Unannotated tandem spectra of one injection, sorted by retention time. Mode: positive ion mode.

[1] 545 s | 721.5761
{347.2925, 8}
{397.2737, 123}
{451.2192, 24}
{580.5357, 9}
{719.2518, 7}
{721.5771, 999}

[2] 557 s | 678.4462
{360.3504, 25}
{361.3587, 37}
{362.3581, 62}
{363.3603, 32}
{580.5370, 23}
{641.6317, 38}
{642.6330, 57}
{643.6373, 999}
{660.6665, 24}
{661.4623, 22}
{661.6495, 28}

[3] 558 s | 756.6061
{337.2410, 155}
{355.2513, 65}
{360.3506, 5}
{373.2595, 6}
{397.2936, 21}
{416.3085, 10}
{633.5500, 6}
{635.5258, 6}
{696.5858, 361}
{714.5923, 10}
{756.6050, 999}

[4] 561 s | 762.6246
{184.0725, 749}
{491.4089, 35}
{519.4393, 32}
{680.6218, 999}
{702.5972, 73}

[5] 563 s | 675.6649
{360.3520, 160}
{640.6287, 999}
{658.6421, 20}
{675.6669, 107}

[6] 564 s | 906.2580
{207.0307, 7}
{221.0821, 29}
{266.9981, 8}
{281.0499, 32}
{295.1029, 11}
{341.0172, 33}
{355.0693, 111}
{359.0272, 10}
{369.1219, 7}
{400.9833, 5}
{415.0398, 14}
{429.0885, 157}
{503.1079, 19}
{577.1284, 7}
{651.1340, 9}
{680.6180, 11}
{846.5717, 6}
{889.2319, 11}
{906.2595, 999}

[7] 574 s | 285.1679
{57.0733, 11}
{80.9545, 15}
{83.0491, 6}
{88.1114, 8}
{95.0849, 8}
{116.9552, 10}
{128.9517, 9}
{138.9700, 7}
{155.0301, 166}
{165.0036, 185}
{173.0408, 72}
{181.0145, 23}
{183.0132, 27}
{183.9495, 29}
{199.0233, 30}
{206.9297, 6}
{224.9452, 36}
{224.9631, 15}
{225.0327, 6}
{225.0541, 11}
{226.9958, 49}
{229.1035, 113}
{229.2221, 12}
{285.1665, 999}

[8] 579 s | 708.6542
{121.0269, 9}
{149.0215, 72}
{309.2730, 7}
{648.7156, 33}
{690.7065, 112}
{691.4348, 88}
{708.6503, 999}

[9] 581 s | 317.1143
{80.9473, 10}
{98.9756, 88}
{128.9525, 18}
{154.9351, 11}
{172.9453, 9}
{196.9164, 12}
{196.9383, 9}
{197.0041, 16}
{197.0111, 9}
{197.0462, 9}
{198.9984, 16}
{214.9450, 13}
{214.9607, 10}
{219.2126, 13}
{233.1172, 7}
{238.8782, 24}
{256.8999, 14}
{256.9631, 492}
{257.0040, 14}
{257.0311, 7}
{257.2437, 21}
{257.2514, 7}
{257.2639, 14}
{258.2515, 14}
{258.9648, 7}
{258.9927, 39}
{259.1125, 14}
{271.2059, 15}
{274.9745, 165}
{275.8235, 7}
{298.8922, 15}
{298.9242, 11}
{299.1591, 23}
{299.2744, 8}
{300.1076, 15}
{317.1144, 999}

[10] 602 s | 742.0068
{576.8493, 10}
{577.8519, 268}
{659.9306, 101}
{706.6817, 5}
{723.6950, 6}
{739.6105, 6}
{742.0079, 999}

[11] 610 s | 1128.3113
{207.0310, 7}
{221.0814, 25}
{239.0928, 6}
{281.0504, 35}
{295.1019, 20}
{299.0569, 8}
{341.0163, 16}
{355.0688, 108}
{369.1215, 9}
{415.0392, 7}
{429.0870, 104}
{489.0536, 6}
{503.1067, 33}
{577.1269, 11}
{651.1432, 5}
{1111.2810, 21}
{1128.3160, 999}

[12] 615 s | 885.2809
{549.4930, 18}
{571.4721, 28}
{579.8273, 19}
{580.8260, 442}
{581.8364, 190}
{582.8325, 110}
{612.8860, 206}
{613.8981, 150}
{825.4625, 97}
{825.5036, 22}
{851.7164, 144}
{851.7415, 11}
{868.7354, 12}
{885.2937, 999}

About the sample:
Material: lipid standards
Method: QTOF positive mode
Run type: standard
Project: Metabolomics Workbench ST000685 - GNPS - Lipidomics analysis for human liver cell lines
